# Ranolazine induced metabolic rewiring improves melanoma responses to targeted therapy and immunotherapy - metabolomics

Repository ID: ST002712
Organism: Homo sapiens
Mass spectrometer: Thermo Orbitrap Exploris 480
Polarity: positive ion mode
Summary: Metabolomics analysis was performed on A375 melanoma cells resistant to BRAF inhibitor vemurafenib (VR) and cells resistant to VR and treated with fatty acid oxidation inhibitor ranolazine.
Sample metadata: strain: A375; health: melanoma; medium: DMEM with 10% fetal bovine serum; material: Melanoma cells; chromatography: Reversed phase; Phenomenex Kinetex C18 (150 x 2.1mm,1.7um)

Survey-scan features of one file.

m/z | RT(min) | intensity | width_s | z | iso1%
80.050 | 2.15 | 1.6e7 | 3 | - | -
158.154 | 2.15 | 4.6e6 | 1 | 1 | 9
83.060 | 2.16 | 3.0e6 | 6 | - | -
140.082 | 2.16 | 9.7e5 | 4 | 1 | 7
80.050 | 2.17 | 1.6e7 | 2 | - | -
490.080 | 2.19 | 2.5e7 | 2 | 1 | 26
89.507 | 2.20 | 3.7e6 | 3 | - | -
87.092 | 2.20 | 9.8e5 | 1 | - | -
80.050 | 2.20 | 1.8e7 | 2 | - | -
110.020 | 2.21 | 9.0e6 | 1 | - | -
182.985 | 2.21 | 1.8e6 | 15 | - | -
87.092 | 2.22 | 1.3e6 | 2 | - | -
113.071 | 2.23 | 2.9e6 | 5 | 1 | 6
124.087 | 2.23 | 2.4e6 | 4 | - | -
80.050 | 2.24 | 2.3e7 | 1 | - | -
110.020 | 2.25 | 1.1e7 | 3 | - | -
89.507 | 2.25 | 4.6e6 | 4 | - | -
195.102 | 2.26 | 1.3e6 | 2 | 1 | 11
99.055 | 2.26 | 1.0e6 | 4 | - | -
110.020 | 2.27 | 1.0e7 | 2 | - | -
80.050 | 2.28 | 2.4e7 | 3 | - | -
99.055 | 2.28 | 1.7e6 | 1 | - | -
83.060 | 2.29 | 3.9e6 | 3 | - | -
85.076 | 2.29 | 3.6e6 | 1 | 1 | 4
80.050 | 2.29 | 2.4e7 | 1 | - | -
110.020 | 2.29 | 8.8e6 | 1 | - | -
80.050 | 2.30 | 2.2e7 | 1 | - | -
113.071 | 2.32 | 2.5e6 | 3 | - | -
111.020 | 2.32 | 2.0e6 | 39 | - | -
182.985 | 2.33 | 1.7e6 | 5 | 1 | 7
112.018 | 2.33 | 9.2e5 | 20 | - | -
80.050 | 2.33 | 2.5e7 | 1 | 1 | 6
80.050 | 2.34 | 2.4e7 | 2 | 1 | 6
89.507 | 2.34 | 3.3e6 | 2 | - | -
113.071 | 2.34 | 3.5e6 | 1 | - | -
99.055 | 2.34 | 1.4e6 | 1 | - | -
80.050 | 2.35 | 2.4e7 | 1 | - | -
395.363 | 2.35 | 3.1e6 | 2 | 1 | 24
80.050 | 2.36 | 2.6e7 | 1 | 1 | 7
110.020 | 2.36 | 8.1e6 | 1 | 1 | 0
89.507 | 2.37 | 3.5e6 | 2 | - | -
87.092 | 2.38 | 1.2e6 | 2 | - | -
80.050 | 2.38 | 2.5e7 | 2 | - | -
80.050 | 2.39 | 2.5e7 | 1 | - | -
399.251 | 2.39 | 2.2e6 | 2 | 1 | 19
89.507 | 2.41 | 3.3e6 | 2 | - | -
182.985 | 2.41 | 1.5e6 | 8 | - | -
279.159 | 2.42 | 1.7e6 | 1 | 1 | 19
83.060 | 2.43 | 2.9e6 | 5 | - | -
113.071 | 2.43 | 2.7e6 | 1 | - | -
81.045 | 2.43 | 2.6e6 | 5 | - | -
99.055 | 2.43 | 1.4e6 | 2 | - | -
80.050 | 2.43 | 2.3e7 | 1 | - | -
110.020 | 2.43 | 5.7e6 | 1 | - | -
89.507 | 2.44 | 3.0e6 | 1 | - | -
85.076 | 2.44 | 1.9e6 | 1 | - | -
395.277 | 2.44 | 1.4e6 | 3 | 1 | 23
81.045 | 2.45 | 3.0e6 | 3 | 1 | 3
83.060 | 2.46 | 3.2e6 | 4 | - | -
85.076 | 2.46 | 3.1e6 | 1 | - | -
124.087 | 2.46 | 2.6e6 | 6 | 1 | 6
140.082 | 2.46 | 1.2e6 | 2 | 1 | 6
154.990 | 2.46 | 1.1e6 | 20 | 1 | 5
80.050 | 2.47 | 2.5e7 | 2 | - | -
89.507 | 2.47 | 2.6e6 | 1 | - | -
87.092 | 2.47 | 1.1e6 | 4 | - | -
80.050 | 2.48 | 2.4e7 | 1 | - | -
80.050 | 2.49 | 3.1e7 | 2 | - | -
110.020 | 2.50 | 7.0e6 | 3 | 1 | 1
80.050 | 2.51 | 2.9e7 | 1 | - | -
80.050 | 2.52 | 2.9e7 | 2 | - | -
89.507 | 2.52 | 2.5e6 | 2 | - | -
113.071 | 2.52 | 3.4e6 | 1 | - | -
124.087 | 2.52 | 2.9e6 | 1 | 1 | 7
140.082 | 2.52 | 1.2e6 | 3 | - | -
85.076 | 2.53 | 2.7e6 | 2 | - | -
83.061 | 2.53 | 2.7e6 | 2 | 1 | 4
99.055 | 2.53 | 1.6e6 | 1 | - | -
80.050 | 2.53 | 2.7e7 | 1 | - | -
110.020 | 2.55 | 5.4e6 | 3 | - | -
220.116 | 2.57 | 1.2e6 | 2 | 2 | 27
80.050 | 2.57 | 2.8e7 | 3 | - | -
89.507 | 2.58 | 2.2e6 | 1 | - | -
113.071 | 2.59 | 2.9e6 | 1 | - | -
99.055 | 2.59 | 1.9e6 | 1 | - | -
140.082 | 2.59 | 9.3e5 | 2 | - | -
80.050 | 2.60 | 3.1e7 | 3 | - | -
110.020 | 2.61 | 5.6e6 | 2 | - | -
182.985 | 2.61 | 1.5e6 | 7 | - | -
89.507 | 2.61 | 2.4e6 | 2 | - | -
85.076 | 2.62 | 2.5e6 | 2 | - | -
110.020 | 2.63 | 5.2e6 | 1 | - | -
468.390 | 2.64 | 1.3e6 | 3 | 1 | 27
80.050 | 2.65 | 3.7e7 | 2 | 1 | 6
110.020 | 2.65 | 6.7e6 | 3 | - | -
144.982 | 2.65 | 1.0e6 | 23 | - | -
89.507 | 2.66 | 2.2e6 | 2 | - | -
99.055 | 2.66 | 1.7e6 | 1 | - | -
424.363 | 2.66 | 1.5e6 | 2 | 1 | 23
182.985 | 2.66 | 1.3e6 | 3 | - | -
429.319 | 2.66 | 1.0e6 | 2 | 1 | 25
380.337 | 2.66 | 1.0e6 | 2 | 1 | 23
113.071 | 2.66 | 2.8e6 | 1 | 1 | 6
83.061 | 2.66 | 2.8e6 | 1 | - | -
85.076 | 2.66 | 2.8e6 | 1 | 1 | 3
124.087 | 2.66 | 2.6e6 | 1 | 1 | 7
87.092 | 2.66 | 9.4e5 | 1 | 1 | 4
140.082 | 2.66 | 9.1e5 | 3 | - | -
182.985 | 2.68 | 1.2e6 | 3 | - | -
80.050 | 2.69 | 3.5e7 | 2 | - | -
89.507 | 2.69 | 2.0e6 | 2 | - | -
110.020 | 2.71 | 4.9e6 | 3 | - | -
85.076 | 2.72 | 2.7e6 | 1 | - | -
99.055 | 2.72 | 2.3e6 | 1 | - | -
80.050 | 2.73 | 3.4e7 | 3 | - | -
85.076 | 2.75 | 1.9e6 | 2 | - | -
80.050 | 2.77 | 3.1e7 | 1 | 1 | 7
110.020 | 2.77 | 4.8e6 | 1 | - | -
89.507 | 2.77 | 2.0e6 | 5 | - | -
80.050 | 2.78 | 3.5e7 | 3 | - | -
83.060 | 2.79 | 2.5e6 | 3 | - | -
85.076 | 2.79 | 2.4e6 | 2 | - | -
87.092 | 2.79 | 1.1e6 | 3 | - | -
438.379 | 2.79 | 1.3e6 | 3 | 1 | 24
80.050 | 2.81 | 3.7e7 | 2 | - | -
81.045 | 2.82 | 3.7e6 | 4 | 1 | 4
83.061 | 2.82 | 3.6e6 | 1 | 1 | 3
85.076 | 2.82 | 3.4e6 | 1 | - | -
113.071 | 2.82 | 3.4e6 | 1 | 1 | 5
124.087 | 2.82 | 2.7e6 | 4 | - | -
99.055 | 2.82 | 2.4e6 | 2 | 1 | 4
140.082 | 2.82 | 9.8e5 | 1 | - | -
394.353 | 2.82 | 1.4e6 | 3 | - | -
80.050 | 2.83 | 3.4e7 | 1 | - | -
80.050 | 2.84 | 3.1e7 | 1 | - | -
124.087 | 2.84 | 2.9e6 | 2 | - | -
99.055 | 2.84 | 2.5e6 | 1 | - | -
80.050 | 2.85 | 3.3e7 | 2 | - | -
234.132 | 2.87 | 9.3e5 | 8 | - | -
358.244 | 2.87 | 1.4e6 | 4 | 1 | 11
782.567 | 2.88 | 1.6e6 | 13 | - | -
99.055 | 2.88 | 1.4e6 | 2 | - | -
331.284 | 2.88 | 6.4e6 | 2 | 1 | 20
313.274 | 2.88 | 3.0e6 | 2 | 1 | 21
353.266 | 2.88 | 2.1e6 | 2 | 1 | 22
81.045 | 2.89 | 1.8e6 | 1 | - | -
80.050 | 2.90 | 7.4e6 | 1 | - | -
80.050 | 2.91 | 1.3e7 | 1 | - | -
80.050 | 2.92 | 1.5e7 | 1 | - | -
110.020 | 2.92 | 1.6e6 | 5 | - | -
85.076 | 2.92 | 9.6e5 | 1 | - | -
80.050 | 2.93 | 1.7e7 | 1 | - | -
81.045 | 2.94 | 2.6e6 | 5 | - | -
124.087 | 2.94 | 2.2e6 | 3 | - | -
99.055 | 2.94 | 1.4e6 | 2 | - | -
80.050 | 2.96 | 2.1e7 | 2 | - | -
83.060 | 2.97 | 1.9e6 | 2 | - | -
80.050 | 2.98 | 2.1e7 | 2 | - | -
110.020 | 2.98 | 1.2e6 | 4 | - | -
85.076 | 2.99 | 1.8e6 | 3 | 1 | 4
113.071 | 2.99 | 2.5e6 | 3 | - | -
99.055 | 2.99 | 2.0e6 | 1 | - | -
80.050 | 3.00 | 1.5e7 | 1 | - | -
80.050 | 3.02 | 1.6e7 | 1 | - | -
83.061 | 3.02 | 1.3e6 | 1 | - | -
80.050 | 3.02 | 1.9e7 | 1 | - | -
85.076 | 3.03 | 2.2e6 | 1 | 1 | 4
140.082 | 3.03 | 1.1e6 | 2 | 1 | 8
80.050 | 3.05 | 2.1e7 | 2 | 1 | 6
81.045 | 3.05 | 2.5e6 | 3 | - | -
110.020 | 3.06 | 1.4e6 | 8 | - | -
80.050 | 3.07 | 2.4e7 | 1 | 1 | 6
113.071 | 3.09 | 3.3e6 | 1 | 1 | 5
83.061 | 3.09 | 3.3e6 | 1 | 1 | 3
124.087 | 3.09 | 2.8e6 | 1 | 1 | 6
99.055 | 3.09 | 2.1e6 | 1 | 1 | 5
140.082 | 3.09 | 1.0e6 | 1 | - | -
87.092 | 3.09 | 9.7e5 | 1 | - | -
85.076 | 3.10 | 4.0e6 | 1 | 1 | 3
81.045 | 3.10 | 3.4e6 | 1 | - | -
80.050 | 3.11 | 2.5e7 | 4 | - | -
99.055 | 3.12 | 1.4e6 | 2 | - | -
704.452 | 3.13 | 1.2e6 | 3 | 1 | 44
80.050 | 3.14 | 2.8e7 | 2 | 1 | 5
642.437 | 3.14 | 3.1e6 | 4 | 1 | 42
647.392 | 3.14 | 1.2e6 | 4 | 1 | 45
83.060 | 3.16 | 2.3e6 | 3 | - | -
81.053 | 3.16 | 1.4e6 | 1 | - | -
113.071 | 3.19 | 2.4e6 | 2 | - | -
87.092 | 3.19 | 1.0e6 | 2 | - | -
80.050 | 3.20 | 2.3e7 | 1 | - | -
80.050 | 3.21 | 2.4e7 | 1 | - | -
81.045 | 3.24 | 2.9e6 | 2 | - | -
80.050 | 3.25 | 2.4e7 | 1 | - | -
80.050 | 3.26 | 2.2e7 | 1 | - | -
80.050 | 3.27 | 2.2e7 | 1 | - | -
113.071 | 3.27 | 2.3e6 | 2 | - | -
99.055 | 3.27 | 1.6e6 | 2 | - | -
80.050 | 3.28 | 2.3e7 | 3 | - | -
81.045 | 3.29 | 2.9e6 | 2 | - | -
85.076 | 3.29 | 2.2e6 | 3 | - | -
113.071 | 3.30 | 2.3e6 | 2 | 1 | 5
124.087 | 3.30 | 2.2e6 | 3 | - | -
83.061 | 3.30 | 2.1e6 | 2 | 1 | 3
81.045 | 3.33 | 2.5e6 | 1 | - | -
381.298 | 3.33 | 1.7e6 | 3 | 1 | 23
359.316 | 3.34 | 3.3e6 | 3 | 1 | 23
341.305 | 3.34 | 1.5e6 | 2 | 1 | 22
99.055 | 3.34 | 2.0e6 | 2 | - | -
113.071 | 3.35 | 2.4e6 | 2 | - | -
81.045 | 3.36 | 2.8e6 | 2 | - | -
99.055 | 3.36 | 1.5e6 | 3 | - | -
80.050 | 3.37 | 9.9e6 | 1 | - | -
80.050 | 3.38 | 1.3e7 | 2 | - | -
80.050 | 3.38 | 1.5e7 | 1 | - | -
80.050 | 3.39 | 1.4e7 | 2 | 1 | 0
83.060 | 3.39 | 1.4e6 | 3 | - | -
85.076 | 3.39 | 1.1e6 | 1 | - | -
81.045 | 3.40 | 1.8e6 | 1 | - | -
140.082 | 3.40 | 9.1e5 | 2 | - | -
81.045 | 3.41 | 3.0e6 | 3 | - | -
124.087 | 3.41 | 2.1e6 | 1 | - | -
80.050 | 3.42 | 2.1e7 | 3 | - | -
113.071 | 3.44 | 2.0e6 | 2 | - | -
124.087 | 3.47 | 2.5e6 | 2 | - | -
81.045 | 3.47 | 3.7e6 | 2 | 1 | 4
113.071 | 3.47 | 2.7e6 | 2 | 1 | 6
99.055 | 3.47 | 2.3e6 | 2 | - | -
83.060 | 3.47 | 2.2e6 | 2 | - | -
80.050 | 3.47 | 1.9e7 | 2 | - | -
80.050 | 3.48 | 1.8e7 | 1 | 1 | 0
80.050 | 3.49 | 2.2e7 | 2 | 1 | 0
81.045 | 3.50 | 3.6e6 | 2 | - | -
80.050 | 3.51 | 2.0e7 | 1 | - | -
80.050 | 3.52 | 1.8e7 | 3 | - | -
83.060 | 3.55 | 2.0e6 | 2 | - | -
81.045 | 3.55 | 3.4e6 | 5 | - | -
113.071 | 3.55 | 2.5e6 | 5 | - | -
99.055 | 3.55 | 2.1e6 | 2 | - | -
140.082 | 3.55 | 9.1e5 | 5 | 1 | 6
85.076 | 3.56 | 1.8e6 | 4 | - | -
619.361 | 3.57 | 4.1e6 | 2 | 1 | 39
614.405 | 3.57 | 2.2e6 | 2 | 1 | 42
80.050 | 3.58 | 1.8e7 | 1 | - | -
80.050 | 3.59 | 1.9e7 | 1 | - | -
85.076 | 3.59 | 1.7e6 | 2 | - | -
80.050 | 3.60 | 1.6e7 | 2 | - | -
369.352 | 3.60 | 1.7e6 | 9 | - | -
80.050 | 3.62 | 1.6e7 | 1 | - | -
782.567 | 3.63 | 1.3e6 | 15 | 1 | 47
80.050 | 3.64 | 1.7e7 | 1 | - | -
124.087 | 3.64 | 2.5e6 | 2 | - | -
99.055 | 3.64 | 2.2e6 | 2 | - | -
83.060 | 3.65 | 2.6e6 | 4 | - | -
113.071 | 3.65 | 2.5e6 | 3 | 1 | 6
123.079 | 3.65 | 1.0e6 | 5 | - | -
80.050 | 3.66 | 2.1e7 | 1 | - | -
80.050 | 3.66 | 1.9e7 | 2 | - | -
81.045 | 3.66 | 3.0e6 | 3 | - | -
536.166 | 3.67 | 1.1e6 | 5 | 1 | 40
80.050 | 3.68 | 2.2e7 | 1 | - | -
80.050 | 3.69 | 1.8e7 | 1 | - | -
83.060 | 3.69 | 2.2e6 | 2 | - | -
80.050 | 3.70 | 2.4e7 | 1 | - | -
81.045 | 3.72 | 3.2e6 | 3 | - | -
124.087 | 3.72 | 2.1e6 | 4 | - | -
80.050 | 3.73 | 2.6e7 | 1 | - | -
113.071 | 3.74 | 3.0e6 | 5 | - | -
124.087 | 3.74 | 2.8e6 | 1 | - | -
140.082 | 3.74 | 1.0e6 | 5 | - | -
81.053 | 3.74 | 1.6e6 | 2 | - | -
80.050 | 3.75 | 3.5e7 | 2 | 1 | 0
640.421 | 3.75 | 1.1e6 | 2 | 1 | 41
113.071 | 3.75 | 3.2e6 | 1 | - | -
99.055 | 3.75 | 2.9e6 | 1 | - | -
80.050 | 3.76 | 5.0e7 | 1 | 1 | 0
614.405 | 3.76 | 8.3e6 | 3 | 1 | 39
676.421 | 3.76 | 2.9e6 | 2 | 1 | 44
80.050 | 3.77 | 5.6e7 | 1 | 1 | 0
391.284 | 3.77 | 3.2e6 | 4 | 1 | 26
619.361 | 3.77 | 6.8e6 | 3 | 1 | 37
85.076 | 3.77 | 4.0e6 | 3 | - | -
226.951 | 3.77 | 3.6e6 | 1 | 1 | 7
124.087 | 3.77 | 2.7e6 | 2 | 1 | 8
642.437 | 3.77 | 2.1e6 | 2 | 1 | 39
69.045 | 3.77 | 1.2e6 | 2 | - | -
128.118 | 3.77 | 1.2e6 | 2 | - | -
87.092 | 3.77 | 1.1e6 | 2 | 1 | 4
83.061 | 3.78 | 3.8e6 | 4 | 1 | 4
425.215 | 3.78 | 2.4e6 | 2 | 1 | 21
101.071 | 3.78 | 1.2e6 | 2 | - | -
247.167 | 3.78 | 7.4e6 | 2 | 1 | 13
413.266 | 3.78 | 6.0e6 | 2 | 1 | 25
226.951 | 3.78 | 5.5e6 | 1 | 1 | 4
90.977 | 3.78 | 3.0e6 | 2 | - | -
102.128 | 3.78 | 2.1e6 | 2 | 1 | 5
74.096 | 3.78 | 1.8e6 | 2 | 1 | 3
362.926 | 3.78 | 1.5e6 | 2 | - | -
158.964 | 3.78 | 1.4e6 | 2 | - | -
430.914 | 3.78 | 1.4e6 | 2 | 1 | 8
112.112 | 3.78 | 1.1e6 | 2 | - | -
294.939 | 3.78 | 9.7e5 | 2 | - | -
498.901 | 3.78 | 9.7e5 | 1 | 1 | 9
635.335 | 3.79 | 4.5e6 | 2 | 1 | 42
782.567 | 3.79 | 3.5e6 | 2 | 1 | 44
429.240 | 3.79 | 1.7e6 | 1 | 1 | 24
808.583 | 3.79 | 1.4e6 | 2 | 1 | 49
780.552 | 3.79 | 1.0e6 | 2 | 1 | 53
754.536 | 3.79 | 9.7e5 | 2 | 1 | 48
80.050 | 3.79 | 5.9e7 | 1 | - | -
144.982 | 3.79 | 9.8e6 | 2 | 1 | 4
118.086 | 3.79 | 3.0e6 | 1 | - | -
140.068 | 3.79 | 1.4e6 | 1 | - | -
80.050 | 3.80 | 1.2e8 | 1 | 1 | 6
760.585 | 3.80 | 8.1e6 | 4 | 1 | 45
786.601 | 3.80 | 3.3e6 | 3 | 1 | 50
89.507 | 3.80 | 3.0e6 | 1 | - | -
758.570 | 3.80 | 2.8e6 | 4 | 1 | 43
223.988 | 3.80 | 2.4e6 | 2 | 1 | 6
732.554 | 3.80 | 2.3e6 | 4 | 1 | 45
784.586 | 3.80 | 1.4e6 | 3 | 1 | 48
734.571 | 3.80 | 1.2e6 | 3 | 1 | 54
746.570 | 3.80 | 1.2e6 | 4 | 1 | 52
130.522 | 3.80 | 1.3e6 | 1 | - | -
80.050 | 3.81 | 1.2e8 | 2 | 1 | 6
98.512 | 3.81 | 3.6e7 | 1 | - | -
111.020 | 3.81 | 5.9e7 | 1 | - | -
88.509 | 3.81 | 8.2e6 | 1 | - | -
99.512 | 3.81 | 6.9e6 | 1 | - | -
112.528 | 3.81 | 5.5e6 | 1 | - | -
68.993 | 3.81 | 4.3e6 | 1 | - | -
139.988 | 3.81 | 4.3e6 | 1 | - | -
130.522 | 3.81 | 3.5e6 | 2 | - | -
99.013 | 3.81 | 3.1e6 | 2 | 1 | 14
119.014 | 3.81 | 1.8e6 | 3 | - | -
182.985 | 3.82 | 7.9e7 | 3 | 1 | 5
98.512 | 3.82 | 7.5e7 | 1 | 1 | 0
141.959 | 3.82 | 3.3e7 | 3 | 1 | 3
109.023 | 3.82 | 1.8e7 | 3 | - | -
90.507 | 3.82 | 1.1e7 | 2 | - | -
130.533 | 3.82 | 8.9e6 | 3 | - | -
407.756 | 3.82 | 8.3e6 | 2 | 2 | 58
131.534 | 3.82 | 7.4e6 | 2 | - | -
111.522 | 3.82 | 5.6e6 | 4 | - | -
109.522 | 3.82 | 4.7e6 | 2 | - | -
186.981 | 3.82 | 4.6e6 | 3 | - | -
420.764 | 3.82 | 3.6e6 | 2 | 2 | 49
406.748 | 3.82 | 2.8e6 | 2 | 2 | 54
138.995 | 3.82 | 2.5e6 | 2 | - | -
89.008 | 3.82 | 2.5e6 | 2 | - | -
393.740 | 3.82 | 2.5e6 | 2 | 2 | 44
139.963 | 3.82 | 2.2e6 | 3 | - | -
195.993 | 3.82 | 2.2e6 | 3 | - | -
183.986 | 3.82 | 1.8e6 | 3 | 2 | 22
109.524 | 3.82 | 1.8e6 | 3 | - | -
419.756 | 3.82 | 1.6e6 | 3 | 2 | 65
105.520 | 3.82 | 1.6e6 | 4 | - | -
400.748 | 3.82 | 1.6e6 | 2 | 2 | 53
285.893 | 3.82 | 1.5e6 | 2 | - | -
181.988 | 3.82 | 1.5e6 | 2 | - | -
224.012 | 3.82 | 1.3e6 | 3 | - | -
227.408 | 3.82 | 1.3e6 | 2 | - | -
415.261 | 3.82 | 1.3e6 | 2 | 2 | 60
140.996 | 3.82 | 1.1e6 | 3 | - | -
480.721 | 3.82 | 1.1e6 | 2 | 2 | 80
326.920 | 3.82 | 1.1e6 | 3 | - | -
110.020 | 3.82 | 2.6e8 | 2 | 1 | 0
111.020 | 3.82 | 6.4e7 | 2 | 1 | 0
154.990 | 3.82 | 4.7e7 | 3 | 1 | 5
205.017 | 3.82 | 1.1e7 | 2 | 1 | 11
163.991 | 3.82 | 1.1e7 | 2 | 1 | 6
287.889 | 3.82 | 1.1e7 | 2 | 1 | 4
118.528 | 3.82 | 7.4e6 | 4 | - | -
102.034 | 3.82 | 5.5e6 | 1 | - | -
152.995 | 3.82 | 2.7e6 | 3 | - | -
209.013 | 3.82 | 1.5e6 | 3 | - | -
99.012 | 3.82 | 1.4e6 | 2 | - | -
305.899 | 3.82 | 1.2e6 | 2 | - | -
200.000 | 3.82 | 1.2e6 | 3 | - | -
428.269 | 3.82 | 1.1e6 | 2 | 2 | 40
155.991 | 3.82 | 1.1e6 | 3 | - | -
185.983 | 3.82 | 9.1e5 | 4 | - | -
89.507 | 3.83 | 1.5e8 | 2 | 1 | 0
110.522 | 3.83 | 2.3e7 | 2 | - | -
90.009 | 3.83 | 9.3e6 | 4 | - | -
328.915 | 3.83 | 8.5e6 | 2 | 1 | 7
110.520 | 3.83 | 6.0e6 | 2 | - | -
68.993 | 3.83 | 5.7e6 | 2 | - | -
97.515 | 3.83 | 4.6e6 | 4 | - | -
110.519 | 3.83 | 3.6e6 | 1 | - | -
112.520 | 3.83 | 2.0e6 | 4 | - | -
111.968 | 3.83 | 1.7e6 | 3 | - | -
112.518 | 3.83 | 1.1e6 | 4 | - | -
137.988 | 3.83 | 9.7e5 | 2 | - | -
188.000 | 3.83 | 9.6e5 | 4 | - | -
98.512 | 3.83 | 8.2e7 | 1 | 1 | 0
113.964 | 3.83 | 3.1e7 | 3 | 1 | 2
99.512 | 3.83 | 7.1e6 | 3 | - | -
112.528 | 3.83 | 6.7e6 | 3 | - | -
99.014 | 3.83 | 5.1e6 | 3 | - | -
